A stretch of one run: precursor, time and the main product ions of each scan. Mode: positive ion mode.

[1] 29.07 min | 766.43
strong (>30%): 748.640 749.414
medium (5-30%): 291.128 335.118 750.420
weak (<5%): 265.103 292.278 309.233 317.276 353.109 397.180 623.368 661.229 705.369 734.525 747.850

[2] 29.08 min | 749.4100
strong (>30%): 730.369 731.515
medium (5-30%): 247.169 265.123 291.190 309.195 335.132 343.259 348.211 353.198 378.284 397.203 573.444 623.262 661.302 705.311 712.415 713.492
weak (<5%): 219.051 221.080 235.120 278.997 305.088 380.288 441.185 557.408 598.373 694.314

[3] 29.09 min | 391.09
strong (>30%): 148.904 279.077 372.038
medium (5-30%): 166.916 195.032 260.725 373.153 374.195
weak (<5%): 112.974 195.834 208.121 215.215 220.081 259.027 296.958 299.086 331.124 343.724

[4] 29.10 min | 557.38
strong (>30%): 201.140 247.126 311.296 321.226 465.433 483.380 539.386
medium (5-30%): 159.132 187.122 211.180 219.174 229.159 265.159 303.234 353.355 365.286 437.408 447.322 455.453 501.448
weak (<5%): 173.146 199.180 237.155 309.106 327.262 343.145 373.342 461.305

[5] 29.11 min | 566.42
strong (>30%): 435.303 548.400 549.356
medium (5-30%): 322.254 370.996 436.338 453.456
weak (<5%): 209.186 323.284

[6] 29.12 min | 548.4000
strong (>30%): 322.234 435.334
medium (5-30%): 209.095 321.323 323.208 339.244 436.330 530.323
weak (<5%): 210.174 226.195 228.189 340.266 341.248 417.377 452.357

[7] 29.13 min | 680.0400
strong (>30%): 661.365 662.589 663.337
medium (5-30%): 446.348 485.048 600.420 619.043 620.054 626.984 644.628 660.422
weak (<5%): 428.376 435.416 452.420 470.319 471.266 486.002 496.396 506.294 524.392 617.981 621.065 635.380 645.447 646.243 647.130 648.160 649.270

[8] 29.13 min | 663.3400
strong (>30%): 551.323 607.393
medium (5-30%): 644.395
weak (<5%): 442.914 495.208 544.559 619.321 627.584 631.381 645.345

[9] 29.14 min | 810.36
strong (>30%): 611.481 793.280
medium (5-30%): 291.227 609.446 610.645
weak (<5%): 265.159 299.187 309.034 311.345 335.165 353.148 397.253 485.179 529.259 539.111 615.920 705.236 749.388 791.496

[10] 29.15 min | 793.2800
strong (>30%): 291.212 335.201 397.141 705.377 749.352
medium (5-30%): 221.209 235.136 247.133 263.044 264.913 267.041 279.183 289.105 299.272 305.205 309.029 317.254 353.212 387.181 425.230 485.389 513.357 557.241 617.303 645.251 661.296 667.287 774.273

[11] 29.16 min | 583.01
strong (>30%): 538.222 539.324 554.279 564.352 565.241
medium (5-30%): 325.211 327.128 353.106 479.335 493.352 504.930 522.218 523.210 535.260 537.258 540.323 546.903 550.271 551.248 552.188 555.234 556.387 560.368 563.576 566.091 567.279 568.326 572.899

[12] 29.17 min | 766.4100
strong (>30%): 748.598 749.385
medium (5-30%): 291.193 335.167 747.802 750.369
weak (<5%): 235.012 247.228 265.011 309.083 353.089 397.111 441.328 529.284 623.261 661.298 705.188 730.438

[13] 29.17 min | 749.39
strong (>30%): 730.369
medium (5-30%): 291.240 335.129 348.119 378.219 380.408 623.251 694.481 705.300 712.344 713.426 731.393
weak (<5%): 235.058 247.234 265.047 273.190 279.100 299.157 305.074 309.130 343.217 469.235 476.298 485.401 652.486 661.303 676.399 695.148

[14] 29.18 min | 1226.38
strong (>30%): 401.341 761.447 856.743 857.839 888.625 947.872 974.885 1032.749 1076.896 1193.148 1194.284 1206.293 1207.302 1208.209
medium (5-30%): 467.344 535.001 563.087 615.120 692.069 762.320 811.756 948.707 989.391 1034.129 1077.974 1123.583 1138.619 1149.397

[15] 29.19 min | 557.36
strong (>30%): 201.124 247.067 303.287 311.303 321.221 465.364 483.444 539.431
medium (5-30%): 184.981 203.180 211.134 219.151 229.232 239.026 265.158 279.242 325.380 327.386 353.202 437.478 447.339 455.225 468.650 473.120 501.321 538.570
weak (<5%): 187.115 237.160

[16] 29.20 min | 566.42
strong (>30%): 435.308 548.397 549.379
medium (5-30%): 322.243 436.351 453.376
weak (<5%): 209.169 323.358 371.063

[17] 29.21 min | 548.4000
strong (>30%): 322.244 435.316
medium (5-30%): 209.106 323.334 339.307 434.316 436.294 530.357
weak (<5%): 226.147 228.161 321.250 340.308 341.327 417.337 452.354

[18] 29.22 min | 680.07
strong (>30%): 663.424
medium (5-30%): 435.361 600.312 619.045 620.063 626.800 660.375 661.313 662.320
weak (<5%): 236.184 428.339 442.068 443.066 446.306 452.375 470.429 484.140 485.006 486.099 577.233 591.922 617.910 636.572 638.280 643.426 647.385 649.188

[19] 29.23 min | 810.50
strong (>30%): 611.513 793.300
medium (5-30%): 291.268 610.536 794.384
weak (<5%): 309.086 335.130 353.133 397.125 441.256 485.242 529.129 667.253 705.344 749.294 791.463

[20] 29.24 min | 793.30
strong (>30%): 291.191 335.206 705.247 749.306
medium (5-30%): 235.075 247.242 265.098 273.104 279.025 299.029 305.114 309.085 317.253 343.178 353.263 387.175 397.148 425.114 431.299 441.333 485.265 529.146 543.130 557.120 617.306 661.445 667.131 774.595

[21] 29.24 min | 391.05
strong (>30%): 148.955 166.951 278.925
medium (5-30%): 372.121 373.359
weak (<5%): 112.974 194.981 261.140 330.191 346.309 381.722

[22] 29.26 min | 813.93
strong (>30%): 795.281
medium (5-30%): 313.324 539.233 551.471 613.471 617.914 618.923 642.452 796.324
weak (<5%): 291.240 292.236 552.566 575.872 576.932 611.468 612.510 614.504 619.945 751.355 776.859 797.325 804.406

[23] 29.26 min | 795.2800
strong (>30%): 291.346 292.308 707.279 751.289 776.744
medium (5-30%): 218.107 247.152 248.171 269.255 293.238 300.297 306.066 309.016 337.302 353.102 361.071 470.221 475.140 494.242 531.263 558.282 559.533 601.118 663.305 669.475 706.457 759.213 772.711

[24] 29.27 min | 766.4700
strong (>30%): 748.404 749.353
medium (5-30%): 291.304 750.418
weak (<5%): 309.140 335.069 353.079 397.188 623.175 661.357 705.422 730.466 747.350

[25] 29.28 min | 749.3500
strong (>30%): 730.308 731.460
medium (5-30%): 291.254 348.196 378.203 694.294 705.227 712.469 713.472
weak (<5%): 247.166 265.053 289.218 299.197 309.277 317.374 335.101 353.085 380.184 441.322 513.444 623.330 661.366 676.341 695.389

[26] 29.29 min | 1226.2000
strong (>30%): 401.174 467.464 495.475 856.857 1032.877 1074.935 1076.847 1193.621 1207.090 1208.434
medium (5-30%): 355.234 373.397 383.056 512.946 534.906 545.485 563.175 620.652 664.971 761.419 947.417 956.997 1029.505 1086.230 1106.521 1138.306 1183.301 1209.125

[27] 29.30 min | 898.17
strong (>30%): 555.313 557.428 878.494
medium (5-30%): 309.178 311.333 537.354 538.399 539.379 556.477 632.353 716.434 717.329 718.357 718.970 879.380 880.414 881.474
weak (<5%): 321.140 465.466 572.435 614.479 633.458 635.627 673.134 699.466 701.374 719.577 862.400

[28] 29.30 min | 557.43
strong (>30%): 229.114 247.046 311.263 321.117 465.395 483.429 539.544
medium (5-30%): 159.206 175.222 179.091 186.907 201.106 211.097 295.287 303.133 309.320 322.315 345.352 359.140 437.310 445.516 446.387 455.425 456.481 464.494 482.451 501.251 538.526

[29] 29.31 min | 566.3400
strong (>30%): 435.326 548.363 549.400
medium (5-30%): 322.249 436.339 453.322
weak (<5%): 209.227 323.374 370.983 454.414

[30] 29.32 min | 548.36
strong (>30%): 322.238 435.332
medium (5-30%): 209.102 321.247 323.209 339.267 434.344 436.331
weak (<5%): 210.172 226.250 228.186 340.196 341.225 417.267 452.414 530.389

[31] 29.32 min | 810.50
strong (>30%): 793.299
medium (5-30%): 291.180 610.575 611.519 794.285
weak (<5%): 309.062 335.206 353.140 397.122 529.288 667.383 705.312 749.331 791.502

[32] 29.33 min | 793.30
strong (>30%): 291.225 335.112 705.338 749.381
medium (5-30%): 221.163 235.115 247.101 265.118 273.246 279.166 299.214 305.198 309.142 317.236 319.203 343.396 353.148 387.283 397.179 403.439 425.111 441.169 485.193 529.388 557.501 573.313 617.282 661.348

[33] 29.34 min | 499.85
strong (>30%): 456.387 465.341 471.201 472.332 473.233 481.130 482.388 484.217 485.240 486.212
medium (5-30%): 283.309 330.174 355.097 369.200 372.288 417.038 418.024 441.208 442.349 454.344 455.212 457.128 458.242 459.126 467.284 470.426 483.463 492.578

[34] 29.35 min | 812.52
strong (>30%): 794.267
medium (5-30%): 291.175 612.454 617.876 795.317
weak (<5%): 292.258 336.191 611.699 613.486 618.917 668.254 706.276 750.292

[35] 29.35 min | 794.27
strong (>30%): 291.143 292.265 334.858 353.250 706.294 750.356
medium (5-30%): 235.082 247.166 265.104 279.025 299.261 309.139 336.213 387.085 397.269 441.432 470.312 485.523 513.030 529.258 557.137 574.253 599.404 662.394 667.351 668.358 705.490 749.292

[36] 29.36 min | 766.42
strong (>30%): 748.334 749.332
medium (5-30%): 291.177 750.420
weak (<5%): 335.225 353.170 661.329 705.251 730.406 731.513 734.460 746.936

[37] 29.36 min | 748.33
strong (>30%): 730.375
medium (5-30%): 348.258 378.136 694.454 712.366 731.349
weak (<5%): 350.260 379.140 380.300 458.369 476.231 676.433 713.437 718.317

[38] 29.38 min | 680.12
strong (>30%): 661.418 662.626 663.391
medium (5-30%): 209.202 336.211 435.376 452.297 453.341 600.428 619.082
weak (<5%): 326.310 428.429 436.385 446.473 484.999 487.054 506.260 524.373 532.964 573.317 575.720 618.069 620.068 626.769 635.735 636.753 643.294 648.270

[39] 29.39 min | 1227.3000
strong (>30%): 373.160 401.236 467.359 484.909 495.429
medium (5-30%): 355.250 383.186 513.004 535.000 563.022 856.964 990.629 1076.869 1207.448 1208.641
weak (<5%): 562.375 646.788 674.336 898.017 947.761 975.905 1032.563 1033.912 1077.847 1105.417 1183.520 1189.942 1191.174

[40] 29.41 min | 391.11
strong (>30%): 148.995 166.811 278.941
medium (5-30%): 112.889 372.086 372.974
weak (<5%): 120.996 195.963 253.862 259.823 298.082 331.035 347.925 358.045 374.402

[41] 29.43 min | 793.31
strong (>30%): 291.267 335.174 705.441 749.315
medium (5-30%): 218.965 235.055 247.259 255.068 265.018 279.076 299.336 309.100 317.256 319.357 323.219 353.127 397.050 403.454 441.168 469.426 485.292 529.279 557.160 573.471 617.462 667.305 774.731 775.465

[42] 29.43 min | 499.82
strong (>30%): 465.354 467.318 471.278 472.293 473.113 481.148 482.338 486.186
medium (5-30%): 328.391 337.257 369.284 379.287 386.402 431.964 439.219 440.319 441.288 442.382 444.056 454.462 457.290 463.193 464.374 468.899 470.010 483.341 484.584 485.255

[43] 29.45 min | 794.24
strong (>30%): 291.249 292.268 397.217 486.027 668.187 706.205 750.426
medium (5-30%): 247.139 248.252 279.094 299.174 309.088 310.165 317.324 335.304 336.349 344.234 354.261 441.283 469.135 514.052 530.424 558.198 574.310 600.195 617.228 662.358 667.329

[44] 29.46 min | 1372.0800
strong (>30%): 515.187 533.227 540.858 631.268 640.999 667.209 731.053 830.987 883.004 1072.931 1163.146 1262.997 1326.304 1352.302 1353.224 1354.029
medium (5-30%): 528.710 732.165 965.102 973.241 1082.920 1091.897 1119.745 1174.244 1336.012 1338.151 1338.932 1346.805

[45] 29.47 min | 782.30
strong (>30%): 285.218 511.203 521.430 583.514
medium (5-30%): 286.278 311.263 512.290 520.423 537.220 539.406 746.307 747.326 748.508 749.478 750.545 765.309
weak (<5%): 309.199 437.164 513.294 519.313 535.362 536.348 538.737 613.301 615.451 738.899 763.664 764.625

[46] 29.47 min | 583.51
strong (>30%): 197.126 201.162 267.172
medium (5-30%): 159.150 164.998 171.201 173.128 183.116 185.130 196.095 199.206 211.234 225.274 229.080 235.140 263.261 269.028 281.094 285.281 295.317 303.337 445.218 554.015
weak (<5%): 181.168 207.031 213.029 214.910 313.372

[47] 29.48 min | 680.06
strong (>30%): 661.444 662.504 663.341
medium (5-30%): 209.149 326.318 336.255 435.305 436.335 453.364 600.429 619.048 660.505
weak (<5%): 210.188 226.191 236.090 437.257 452.399 471.368 478.430 562.467 569.392 576.603 621.306 636.075 637.126 643.521 647.395 648.727

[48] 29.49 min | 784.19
strong (>30%): 285.190 311.263 313.341 511.239 523.468 583.459 584.439
medium (5-30%): 286.265 312.184 512.215 513.200 521.492 522.568 537.200 538.403 539.290 540.464 541.180 585.454 611.458 749.339 750.462 764.645 765.387 766.348
weak (<5%): 437.185 612.464 747.431

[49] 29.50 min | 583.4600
strong (>30%): 183.100 185.111 197.195 201.128 239.076 267.077 281.123
medium (5-30%): 171.191 173.047 175.043 179.187 187.131 189.168 199.115 199.974 201.953 211.040 213.070 229.171 263.269 268.248 269.129 282.245 285.143 341.209 343.046 353.232 421.479

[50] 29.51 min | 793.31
strong (>30%): 291.145 335.166 749.370
medium (5-30%): 217.173 235.015 247.263 255.176 264.842 299.296 304.932 309.065 317.173 319.265 353.250 366.819 378.981 387.282 397.181 441.193 485.321 513.437 529.376 557.479 573.209 617.255 667.397 705.392 737.272

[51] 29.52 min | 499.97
strong (>30%): 465.287 467.435 471.502 472.272 473.200 481.219 482.347 484.204 485.311 486.212
medium (5-30%): 321.181 328.238 354.193 369.302 409.332 441.270 443.191 449.477 453.133 456.271 457.135 458.255 463.363 464.300 469.306 470.168 483.350 490.378

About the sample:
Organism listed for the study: Uncultured marine microbial community
Mass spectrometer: LTQ
Material: marine particulate organic matter
Method: positive ionization, LTQ
Extract: intact polar lipids
Setting: water column depth 140 m
Dataset: Intact Polar Lipids from Marine Particulate Org Surface
